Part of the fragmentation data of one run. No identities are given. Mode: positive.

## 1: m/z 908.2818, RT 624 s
peak_list <- data.frame(mzs = c(603.5233, 603.8187, 604.8405, 605.8411, 606.8482, 607.8432, 608.8630, 623.5040, 624.5068, 625.5087, 908.2887),
  intensities = c(50, 85, 130, 154, 129, 78, 134, 112, 114, 106, 999))

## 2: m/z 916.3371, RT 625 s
peak_list <- data.frame(mzs = c(610.8706, 611.8779, 612.8844, 613.8912, 614.8911, 916.3376),
  intensities = c(52, 528, 487, 193, 22, 999))

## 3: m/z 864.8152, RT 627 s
peak_list <- data.frame(mzs = c(563.5014, 564.5062, 565.5104, 566.5223, 567.5254, 575.5026, 576.5062, 577.5111, 578.5211, 579.5256, 589.5192, 590.5220, 591.5259, 593.5455, 603.5350, 604.5386, 605.5406, 847.7687),
  intensities = c(313, 842, 999, 405, 394, 109, 323, 454, 276, 288, 149, 598, 727, 71, 81, 328, 447, 89))

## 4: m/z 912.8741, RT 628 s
peak_list <- data.frame(mzs = c(203.1786, 264.2679, 269.2262, 287.2378, 565.5239, 591.5342, 599.5028, 601.5198, 611.5069, 613.5172, 614.6205, 615.5331, 625.5138, 627.5318, 630.6187, 632.6340, 894.8586, 895.7749),
  intensities = c(65, 150, 56, 94, 70, 999, 260, 88, 59, 243, 142, 325, 256, 99, 246, 291, 801, 324))

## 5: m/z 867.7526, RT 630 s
peak_list <- data.frame(mzs = c(551.5070, 585.5381, 782.5873, 832.6773, 867.7604),
  intensities = c(56, 57, 33, 17, 999))

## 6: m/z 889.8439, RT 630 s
peak_list <- data.frame(mzs = c(575.5007, 576.5078, 578.5262, 588.5036, 589.5168, 590.5217, 591.5352, 592.5371, 601.5172, 602.5220, 603.5334, 604.5349, 615.5345, 616.5375, 871.8687, 872.7725),
  intensities = c(69, 132, 37, 54, 530, 999, 423, 856, 380, 833, 88, 176, 69, 174, 33, 235))

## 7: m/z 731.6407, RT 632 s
peak_list <- data.frame(mzs = c(59.0650, 184.0723, 184.0874),
  intensities = c(132, 999, 155))

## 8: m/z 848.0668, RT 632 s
peak_list <- data.frame(mzs = c(547.4585, 551.4981, 574.4970, 576.5967, 601.5005, 830.8060),
  intensities = c(163, 489, 999, 167, 681, 300))

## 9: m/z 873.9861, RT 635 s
peak_list <- data.frame(mzs = c(369.3476, 552.4953, 573.4885, 574.4885, 574.5856, 575.5016, 576.5049, 576.6116, 577.5042, 577.5256, 578.5218, 599.5030, 600.5058, 601.5159, 602.5249, 786.6161, 856.7372, 856.8558),
  intensities = c(56, 47, 195, 254, 93, 546, 999, 68, 57, 76, 182, 389, 786, 128, 215, 35, 564, 126))

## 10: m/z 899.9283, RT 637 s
peak_list <- data.frame(mzs = c(575.4995, 577.5116, 578.4999, 578.5234, 598.4750, 599.5094, 600.5054, 600.6025, 601.5151, 602.5187, 602.6400, 603.5333, 604.5346, 625.5196, 626.5183, 864.7817, 882.7680, 899.9232),
  intensities = c(48, 71, 60, 105, 35, 306, 817, 108, 461, 999, 41, 69, 143, 62, 96, 80, 485, 72))

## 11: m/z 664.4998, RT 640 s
peak_list <- data.frame(mzs = c(175.1403, 259.2427, 369.3494, 496.2677, 552.3286, 608.3890, 629.5328, 647.4315, 647.5638),
  intensities = c(51, 67, 999, 49, 167, 36, 68, 55, 83))

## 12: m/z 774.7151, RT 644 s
peak_list <- data.frame(mzs = c(83.0872, 100.1124, 184.0721, 345.2077, 346.2074, 369.3459, 370.3419, 774.7090),
  intensities = c(17, 369, 35, 45, 26, 18, 15, 999))

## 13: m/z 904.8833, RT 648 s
peak_list <- data.frame(mzs = c(265.2528, 575.5022, 577.5179, 603.5323, 605.5474, 607.5631, 631.5653, 887.8057),
  intensities = c(33, 67, 100, 845, 999, 276, 167, 78))

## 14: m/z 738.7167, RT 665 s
peak_list <- data.frame(mzs = c(55.0576, 83.0837, 88.0796, 100.1128, 161.1318, 180.9967, 287.2626, 369.3462, 370.3573, 382.3628, 433.2733, 579.5462, 580.5354, 685.5705, 703.5724, 703.5901, 738.7131),
  intensities = c(9, 25, 17, 302, 21, 10, 13, 114, 115, 10, 44, 24, 73, 33, 76, 18, 999))

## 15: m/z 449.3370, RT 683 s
peak_list <- data.frame(mzs = c(59.0633, 88.1108, 100.1127, 127.0856, 187.0699, 219.0984, 328.9801, 350.3340, 366.1761, 366.1964, 379.9203, 388.9806, 389.0190, 389.0488, 389.0955, 407.1879, 432.3004, 449.3376),
  intensities = c(457, 56, 48, 36, 33, 47, 58, 60, 46, 138, 47, 47, 63, 63, 47, 48, 66, 999))

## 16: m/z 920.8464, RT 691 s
peak_list <- data.frame(mzs = c(367.3324, 369.3505, 535.4592, 623.5743, 647.5743, 903.8091, 920.8407),
  intensities = c(32, 100, 34, 849, 361, 33, 999))

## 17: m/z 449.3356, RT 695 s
peak_list <- data.frame(mzs = c(59.0634, 100.1138, 321.1969, 328.9544, 329.0055, 345.0170, 350.1787, 350.3403, 361.0054, 364.1565, 366.2378, 367.1618, 371.9648, 388.9844, 389.0489, 431.1046, 432.0019, 449.3382),
  intensities = c(508, 41, 43, 49, 37, 85, 63, 111, 64, 39, 71, 32, 59, 50, 40, 42, 35, 999))

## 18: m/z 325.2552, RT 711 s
peak_list <- data.frame(mzs = c(84.0832, 88.1129, 196.1429, 208.1705, 222.9751, 223.1081, 224.0712, 224.1067, 238.1569, 239.1393, 241.1383, 242.1487, 242.1871, 262.9742, 264.9453, 264.9860, 266.1820, 283.1759),
  intensities = c(88, 999, 57, 51, 70, 258, 61, 136, 212, 45, 45, 86, 105, 85, 57, 352, 67, 177))

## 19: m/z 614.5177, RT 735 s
peak_list <- data.frame(mzs = c(83.0866, 100.1130, 252.9840, 266.9975, 281.0146, 295.0304, 549.3297, 563.3450, 579.3739, 597.3857, 597.4650, 614.5154),
  intensities = c(11, 265, 16, 19, 58, 22, 16, 80, 96, 33, 23, 999))

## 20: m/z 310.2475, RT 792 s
peak_list <- data.frame(mzs = c(84.0816, 88.1138, 100.1154, 101.0601, 155.0784, 155.1197, 166.1253, 209.1251, 225.2002, 237.1103, 249.9763, 251.9699, 265.1879, 265.9931, 268.1357, 268.1643, 293.1756, 310.2465),
  intensities = c(64, 253, 160, 135, 75, 75, 103, 101, 135, 169, 110, 127, 65, 155, 82, 114, 999, 597))

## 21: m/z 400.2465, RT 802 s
peak_list <- data.frame(mzs = c(74.0978, 88.0774, 88.1135, 128.9546, 271.1556, 339.9643, 383.2746, 400.2507),
  intensities = c(137, 261, 999, 40, 31, 82, 36, 873))

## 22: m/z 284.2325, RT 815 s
peak_list <- data.frame(mzs = c(84.0824, 88.1139, 100.1141, 114.9619, 127.0866, 163.9671, 179.9950, 183.1179, 197.1289, 199.1809, 201.1610, 223.9891, 225.1225, 239.1475, 242.1548, 242.1864, 267.1370, 284.2330),
  intensities = c(93, 999, 136, 111, 74, 84, 110, 89, 77, 200, 101, 82, 86, 156, 140, 72, 187, 755))

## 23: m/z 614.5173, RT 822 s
peak_list <- data.frame(mzs = c(83.0871, 100.1129, 224.9501, 252.9831, 266.9994, 281.0159, 295.0277, 309.0468, 515.3639, 549.3171, 551.3070, 563.3474, 579.3763, 579.5389, 597.3896, 597.4527, 612.5498, 614.5168),
  intensities = c(15, 269, 14, 14, 20, 67, 31, 20, 13, 13, 23, 72, 104, 20, 46, 23, 15, 999))

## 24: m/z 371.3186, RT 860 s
peak_list <- data.frame(mzs = c(59.0632, 88.1145, 100.1154, 102.1316, 116.1447, 129.0520, 244.9854, 259.1924, 266.9881, 267.0129, 270.1456, 284.1996, 310.9289, 311.0063, 311.1585, 354.2201, 355.0703, 371.3216),
  intensities = c(999, 447, 217, 161, 202, 320, 181, 233, 201, 342, 356, 292, 306, 242, 191, 163, 245, 417))

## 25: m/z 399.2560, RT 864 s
peak_list <- data.frame(mzs = c(88.1133, 100.1127, 180.9783, 199.0729, 234.8994, 256.9648, 294.9168, 299.1634, 338.9655, 339.1552, 362.9045, 380.9144, 381.3094, 399.2532),
  intensities = c(94, 47, 57, 78, 130, 285, 73, 172, 999, 31, 57, 199, 75, 818))

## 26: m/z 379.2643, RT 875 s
peak_list <- data.frame(mzs = c(84.0814, 100.1136, 101.1126, 202.0432, 214.9300, 214.9537, 236.1391, 256.9603, 258.9611, 279.0956, 280.0959, 282.8767, 296.1602, 296.1984, 300.8851, 319.0135, 319.1911, 335.0578),
  intensities = c(103, 146, 165, 100, 69, 372, 202, 75, 371, 291, 999, 158, 194, 73, 628, 260, 67, 86))

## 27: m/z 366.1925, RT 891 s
peak_list <- data.frame(mzs = c(88.1137, 201.0475, 223.1091, 261.9957, 263.0225, 279.0932, 296.9161, 314.9294, 331.9512, 348.9880, 366.1973),
  intensities = c(291, 129, 57, 31, 37, 999, 72, 30, 55, 49, 355))

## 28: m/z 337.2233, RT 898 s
peak_list <- data.frame(mzs = c(59.0647, 84.0824, 104.9911, 128.9540, 186.9937, 194.0924, 216.9471, 232.9725, 236.1370, 238.1653, 254.1493, 254.9867, 268.9990, 276.8913, 276.9603, 279.0913, 295.2162, 337.2224),
  intensities = c(55, 105, 78, 119, 78, 66, 176, 58, 205, 52, 350, 91, 157, 64, 95, 279, 49, 999))

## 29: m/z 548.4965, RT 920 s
peak_list <- data.frame(mzs = c(88.1134, 107.0492, 149.0602, 163.1117, 167.0705, 317.1034, 413.2654, 419.3522, 475.4156, 489.2528, 531.4750, 548.5016),
  intensities = c(43, 175, 429, 63, 210, 50, 43, 766, 999, 54, 124, 863))

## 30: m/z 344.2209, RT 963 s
peak_list <- data.frame(mzs = c(98.9847, 152.0618, 153.0695, 174.9919, 215.0247, 251.0004, 251.0457, 327.0065, 327.0777, 327.2036),
  intensities = c(200, 38, 32, 145, 57, 172, 47, 418, 999, 51))

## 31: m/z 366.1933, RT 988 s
peak_list <- data.frame(mzs = c(88.1136, 201.0457, 223.1074, 263.0102, 263.0187, 279.0945, 296.9197, 331.9496),
  intensities = c(348, 177, 40, 30, 30, 999, 43, 30))

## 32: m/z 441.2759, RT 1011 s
peak_list <- data.frame(mzs = c(100.1131, 128.9555, 227.0611, 276.9427, 292.9938, 336.9698, 339.0093, 380.9181, 380.9462, 380.9774),
  intensities = c(228, 646, 428, 568, 292, 522, 419, 777, 999, 333))

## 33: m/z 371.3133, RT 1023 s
peak_list <- data.frame(mzs = c(59.0631, 88.0761, 88.1140, 100.1116, 101.1120, 102.1303, 116.1451, 128.9529, 129.0546, 147.0672, 204.9768, 244.9947, 250.9969, 259.1875, 266.9887, 267.0074, 311.0411, 371.3172),
  intensities = c(999, 47, 399, 183, 50, 110, 36, 95, 417, 121, 48, 78, 53, 80, 54, 218, 118, 819))

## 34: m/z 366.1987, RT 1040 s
peak_list <- data.frame(mzs = c(88.1132, 201.0446, 223.1082, 263.0195, 279.0942, 366.2026),
  intensities = c(325, 133, 45, 40, 999, 331))

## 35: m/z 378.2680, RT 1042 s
peak_list <- data.frame(mzs = c(100.1135, 201.0448, 255.9775, 256.9658, 257.9677, 279.0931, 295.1741, 297.0120),
  intensities = c(169, 120, 33, 120, 186, 999, 32, 36))

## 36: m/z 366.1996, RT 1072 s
peak_list <- data.frame(mzs = c(88.1141, 100.1076, 102.1343, 127.0908, 139.0207, 164.9256, 194.8825, 201.0474, 223.1030, 279.0933, 280.9069, 282.1877, 283.1772, 286.8892, 296.9152, 302.9522, 314.9254, 348.9730),
  intensities = c(271, 53, 43, 60, 43, 51, 68, 45, 102, 999, 41, 56, 61, 41, 235, 42, 156, 122))

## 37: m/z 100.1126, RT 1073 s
peak_list <- data.frame(mzs = c(53.0417, 55.0580, 83.0880, 100.1145),
  intensities = c(38, 999, 706, 599))

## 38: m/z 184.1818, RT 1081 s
peak_list <- data.frame(mzs = c(59.0628, 82.9986, 83.0101, 83.0871, 84.0787, 100.1148, 101.0094, 101.1115, 101.9541, 124.0269, 127.0846, 143.0181, 143.0548, 184.1841),
  intensities = c(90, 564, 103, 52, 78, 57, 260, 288, 43, 276, 32, 17, 334, 999))

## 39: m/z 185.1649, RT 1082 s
peak_list <- data.frame(mzs = c(58.0676, 59.0619, 60.0460, 82.9987, 83.9998, 84.0858, 101.0143, 102.0133, 102.1138, 102.9657, 125.0282, 126.0886, 143.0890, 143.1169, 143.9963, 144.0575, 168.0857, 185.1620),
  intensities = c(103, 75, 19, 84, 269, 112, 74, 49, 198, 68, 185, 330, 29, 146, 117, 286, 95, 999))

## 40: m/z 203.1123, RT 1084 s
peak_list <- data.frame(mzs = c(82.9984, 98.0956, 101.0080, 101.9509, 120.9386, 128.9515, 143.0205, 143.0546, 161.0633, 161.0954, 203.1116),
  intensities = c(999, 77, 946, 216, 43, 99, 279, 998, 197, 185, 456))

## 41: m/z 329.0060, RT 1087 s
peak_list <- data.frame(mzs = c(98.9844, 162.9266, 164.9214, 174.9901, 176.9891, 180.9073, 224.9858, 250.9984, 252.9967, 266.8875, 329.0028),
  intensities = c(999, 120, 38, 252, 178, 93, 45, 240, 493, 49, 796))

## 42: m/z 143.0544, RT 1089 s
peak_list <- data.frame(mzs = c(59.0637, 60.0452, 83.0001, 84.0824, 101.1081, 102.0931),
  intensities = c(999, 47, 93, 484, 946, 155))

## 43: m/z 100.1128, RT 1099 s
peak_list <- data.frame(mzs = c(53.0420, 55.0579, 83.0876, 100.1142),
  intensities = c(43, 999, 784, 680))

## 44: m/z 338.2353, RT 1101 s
peak_list <- data.frame(mzs = c(83.0871, 84.0885, 100.1134, 142.0870, 167.0834, 170.0879, 202.0402, 215.9789, 216.9456, 239.1436, 254.1855, 255.1879, 255.9787, 280.0931, 296.1988, 321.1963),
  intensities = c(119, 199, 999, 78, 168, 42, 139, 48, 192, 755, 52, 52, 208, 163, 233, 117))

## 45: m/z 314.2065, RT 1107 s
peak_list <- data.frame(mzs = c(91.0558, 92.0575, 100.1123, 149.0228, 150.0247, 193.9192, 205.0910, 206.0879, 213.0888, 213.1208, 227.1579, 231.0921, 281.0543, 297.0848, 297.1542, 297.1912, 297.2374, 314.2093),
  intensities = c(999, 515, 769, 913, 791, 189, 117, 302, 119, 198, 164, 124, 171, 187, 141, 187, 515, 699))

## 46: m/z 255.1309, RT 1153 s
peak_list <- data.frame(mzs = c(84.0793, 98.9750, 100.1133, 152.9091, 171.0750, 194.9238, 194.9624, 213.0941, 213.1287),
  intensities = c(678, 999, 423, 392, 553, 885, 295, 617, 463))

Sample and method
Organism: Homo sapiens
Clinical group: scleroderma with PAH
Method: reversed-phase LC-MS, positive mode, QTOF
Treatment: rest
Material: plasma
Dataset: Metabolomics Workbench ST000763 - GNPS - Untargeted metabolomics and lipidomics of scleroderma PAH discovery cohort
